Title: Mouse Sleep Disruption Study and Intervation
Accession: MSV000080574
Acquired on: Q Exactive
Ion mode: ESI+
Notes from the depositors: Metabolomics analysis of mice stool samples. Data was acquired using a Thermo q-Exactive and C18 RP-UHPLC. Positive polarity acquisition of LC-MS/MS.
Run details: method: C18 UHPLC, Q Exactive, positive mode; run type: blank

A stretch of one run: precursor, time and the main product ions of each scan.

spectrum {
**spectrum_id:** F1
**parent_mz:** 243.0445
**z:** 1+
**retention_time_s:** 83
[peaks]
{83.022, 49};
{95.085, 50};
{105.034, 63};
{159.969, 66};
{160.965, 54};
{179.002, 159};
{197.012, 1000};
{198.015, 113};
{215.022, 321};
{220.993, 59}
}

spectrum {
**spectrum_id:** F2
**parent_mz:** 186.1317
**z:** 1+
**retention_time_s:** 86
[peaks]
{79.021, 126};
{84.960, 1000};
{88.022, 122};
{93.037, 153};
{102.970, 149};
{117.980, 127};
{143.997, 131};
{162.008, 120};
{163.003, 135};
{163.115, 358}
}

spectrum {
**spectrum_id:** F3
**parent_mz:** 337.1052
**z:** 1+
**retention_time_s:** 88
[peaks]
{80.948, 61};
{107.049, 44};
{138.134, 30};
{232.929, 117};
{250.939, 51};
{308.900, 27};
{337.105, 1000}
}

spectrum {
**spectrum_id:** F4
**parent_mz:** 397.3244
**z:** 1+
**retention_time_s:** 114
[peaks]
{267.122, 97};
{321.326, 29};
{379.314, 1000};
{380.317, 313};
{397.324, 350}
}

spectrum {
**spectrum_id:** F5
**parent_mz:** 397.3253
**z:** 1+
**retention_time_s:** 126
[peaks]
{115.964, 55};
{145.042, 20};
{321.327, 25};
{333.825, 27};
{379.314, 1000};
{380.317, 334};
{397.324, 291}
}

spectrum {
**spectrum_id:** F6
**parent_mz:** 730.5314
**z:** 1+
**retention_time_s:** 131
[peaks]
{87.044, 36};
{97.065, 247};
{99.080, 61};
{115.075, 1000};
{116.079, 38};
{117.091, 738};
{175.133, 310};
{184.073, 437};
{233.174, 46};
{447.347, 141}
}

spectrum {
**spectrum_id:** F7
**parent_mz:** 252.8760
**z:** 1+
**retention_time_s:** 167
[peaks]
{104.107, 27};
{172.087, 23};
{184.889, 1000};
{185.889, 138};
{195.013, 20}
}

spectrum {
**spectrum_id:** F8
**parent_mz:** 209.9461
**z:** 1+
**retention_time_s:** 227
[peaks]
{84.960, 224};
{87.044, 37};
{105.034, 562};
{149.060, 1000};
{150.066, 73};
{167.977, 81};
{185.987, 84};
{186.964, 62};
{186.982, 55};
{203.939, 80}
}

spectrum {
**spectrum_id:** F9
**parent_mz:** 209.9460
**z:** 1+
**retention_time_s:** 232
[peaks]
{84.960, 250};
{87.044, 69};
{95.086, 40};
{105.034, 591};
{149.060, 1000};
{150.065, 98};
{152.007, 66};
{158.988, 60};
{185.987, 63};
{203.938, 67}
}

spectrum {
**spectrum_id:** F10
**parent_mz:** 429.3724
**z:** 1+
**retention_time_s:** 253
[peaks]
{90.977, 107};
{95.085, 56};
{109.101, 54};
{189.161, 48};
{383.371, 49};
{411.362, 72};
{412.366, 63};
{429.373, 1000}
}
